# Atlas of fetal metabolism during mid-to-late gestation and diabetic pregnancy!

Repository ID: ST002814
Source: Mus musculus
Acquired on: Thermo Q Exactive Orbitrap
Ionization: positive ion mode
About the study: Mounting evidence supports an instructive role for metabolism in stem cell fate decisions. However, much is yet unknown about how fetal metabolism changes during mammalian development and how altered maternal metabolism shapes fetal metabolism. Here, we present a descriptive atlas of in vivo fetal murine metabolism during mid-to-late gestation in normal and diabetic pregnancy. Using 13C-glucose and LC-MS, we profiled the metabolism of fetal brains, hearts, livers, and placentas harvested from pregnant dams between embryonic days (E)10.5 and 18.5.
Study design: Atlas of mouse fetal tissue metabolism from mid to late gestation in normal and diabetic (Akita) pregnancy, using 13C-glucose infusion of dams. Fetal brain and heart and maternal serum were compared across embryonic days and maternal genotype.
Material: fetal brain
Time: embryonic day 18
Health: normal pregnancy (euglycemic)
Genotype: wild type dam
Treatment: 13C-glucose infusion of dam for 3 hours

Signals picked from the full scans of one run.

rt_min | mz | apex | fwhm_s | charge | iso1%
9.70 | 118.0686 | 1.3e4 | 20 | - | -
9.75 | 225.0156 | 1.5e5 | 17 | 1 | 17
9.75 | 243.0261 | 1.5e5 | 20 | 1 | 16
9.75 | 283.0184 | 1.4e5 | 20 | 1 | 17
9.75 | 273.1473 | 1.1e5 | 30 | - | -
9.75 | 265.1114 | 8.0e4 | 39 | 1 | 16
9.75 | 284.0829 | 5.6e4 | 20 | - | -
9.75 | 768.0311 | 5.1e4 | 16 | - | -
9.75 | 744.0811 | 4.8e4 | 20 | 1 | 28
9.75 | 281.0730 | 4.7e4 | 17 | - | -
9.75 | 127.0390 | 3.0e4 | 17 | - | -
9.75 | 267.0564 | 2.4e4 | 20 | - | -
9.75 | 207.0053 | 2.3e4 | 17 | - | -
9.75 | 710.7927 | 2.1e4 | 50 | - | -
9.75 | 300.1914 | 2.1e4 | 26 | - | -
9.75 | 417.1606 | 1.5e4 | 17 | - | -
9.75 | 567.9297 | 1.1e4 | 13 | - | -
9.75 | 552.9552 | 1.0e4 | 17 | - | -
9.75 | 238.1797 | 1.0e4 | 35 | - | -
9.81 | 375.1138 | 1.3e5 | 20 | 1 | 14
9.81 | 710.3632 | 1.0e5 | 53 | - | -
9.81 | 290.1452 | 4.7e4 | 23 | - | -
9.81 | 277.1025 | 3.9e4 | 16 | - | -
9.81 | 262.1389 | 3.8e4 | 26 | - | -
9.81 | 88.0383 | 3.8e4 | 13 | - | -
9.81 | 503.1026 | 2.4e4 | 13 | - | -
9.81 | 320.1086 | 2.1e4 | 13 | - | -
9.81 | 360.1493 | 2.0e4 | 20 | - | -
9.81 | 221.1491 | 1.7e4 | 33 | - | -
9.81 | 304.0787 | 1.6e4 | 17 | - | -
9.81 | 472.1239 | 1.3e4 | 17 | - | -
9.85 | 621.5686 | 1.4e5 | 46 | - | -
9.85 | 256.1650 | 1.1e5 | 487 | - | -
9.85 | 488.1631 | 9.9e4 | 20 | 1 | 16
9.85 | 812.0926 | 9.3e4 | 16 | 1 | 28
9.85 | 305.2347 | 8.2e4 | 20 | - | -
9.85 | 565.1268 | 7.8e4 | 16 | - | -
9.85 | 212.1741 | 7.4e4 | 53 | - | -
9.85 | 709.6473 | 6.7e4 | 43 | 1 | 46
9.85 | 304.1609 | 6.0e4 | 23 | - | -
9.85 | 710.5061 | 5.9e4 | 46 | - | -
9.85 | 587.1092 | 5.6e4 | 16 | - | -
9.85 | 827.9220 | 4.6e4 | 53 | 3 | 131
9.85 | 451.1664 | 3.0e4 | 20 | - | -
9.85 | 145.0970 | 2.7e4 | 40 | - | -
9.85 | 206.1521 | 2.5e4 | 20 | - | -
9.85 | 993.7048 | 2.2e4 | 26 | - | -
9.85 | 679.2052 | 2.2e4 | 16 | - | -
9.85 | 596.4358 | 2.1e4 | 42 | - | -
9.85 | 828.7563 | 2.0e4 | 26 | - | -
9.85 | 462.1936 | 2.0e4 | 36 | - | -
9.85 | 827.7534 | 1.9e4 | 53 | - | -
9.85 | 993.3047 | 1.8e4 | 46 | - | -
9.85 | 184.0060 | 1.6e4 | 63 | - | -
9.85 | 454.1596 | 1.4e4 | 16 | - | -
9.85 | 378.1499 | 1.4e4 | 16 | - | -
9.85 | 214.9706 | 1.1e4 | 55 | - | -
9.91 | 710.2202 | 1.8e5 | 46 | - | -
9.91 | 709.7905 | 1.7e5 | 46 | - | -
9.91 | 621.1927 | 1.7e5 | 30 | 2 | 65
9.91 | 322.1237 | 1.5e5 | 16 | - | -
9.91 | 516.1850 | 1.5e5 | 20 | 1 | 22
9.91 | 380.1294 | 1.2e5 | 20 | 1 | 18
9.91 | 263.0869 | 1.1e5 | 16 | - | -
9.91 | 612.1797 | 1.1e5 | 20 | - | -
9.91 | 547.1637 | 9.7e4 | 20 | - | -
9.91 | 446.1162 | 8.6e4 | 20 | 1 | 15
9.91 | 276.1550 | 8.5e4 | 23 | - | -
9.91 | 158.0443 | 8.5e4 | 20 | - | -
9.91 | 88.0390 | 8.4e4 | 14 | - | -
9.91 | 621.0673 | 7.1e4 | 39 | 1 | 31
9.91 | 424.1553 | 6.0e4 | 20 | - | -
9.91 | 70.2410 | 4.8e4 | 16 | - | -
9.91 | 828.4231 | 4.8e4 | 46 | - | -
9.91 | 269.0766 | 4.4e4 | 20 | - | -
9.91 | 834.0661 | 4.3e4 | 20 | 1 | 42
9.91 | 76.2736 | 4.1e4 | 16 | - | -
9.91 | 241.0813 | 3.6e4 | 16 | - | -
9.91 | 368.0937 | 3.6e4 | 20 | - | -
9.91 | 384.0703 | 3.1e4 | 20 | - | -
9.91 | 252.1438 | 2.2e4 | 501 | - | -
9.91 | 993.5057 | 2.2e4 | 49 | - | -
9.91 | 452.1506 | 2.1e4 | 16 | - | -
9.91 | 277.1987 | 1.7e4 | 223 | - | -
9.91 | 327.0597 | 1.7e4 | 17 | - | -
9.91 | 932.0372 | 1.5e4 | 13 | - | -
9.91 | 993.9049 | 1.3e4 | 63 | - | -
9.91 | 365.2062 | 1.3e4 | 246 | - | -
9.91 | 83.0609 | 1.1e4 | 70 | - | -
9.91 | 415.2104 | 9.3e3 | 52 | - | -
9.97 | 621.3180 | 1.7e5 | 53 | 2 | 40
9.97 | 187.0002 | 6.9e4 | 23 | - | -
9.97 | 136.0215 | 5.0e4 | 386 | - | -
9.97 | 349.0613 | 5.0e4 | 23 | - | -
9.97 | 621.9445 | 4.5e4 | 26 | - | -
9.97 | 117.1024 | 3.3e4 | 26 | - | -
9.97 | 708.1155 | 3.2e4 | 14 | - | -
9.97 | 204.0268 | 3.0e4 | 20 | - | -
9.97 | 363.1500 | 2.8e4 | 16 | - | -
9.97 | 569.1458 | 2.1e4 | 16 | - | -
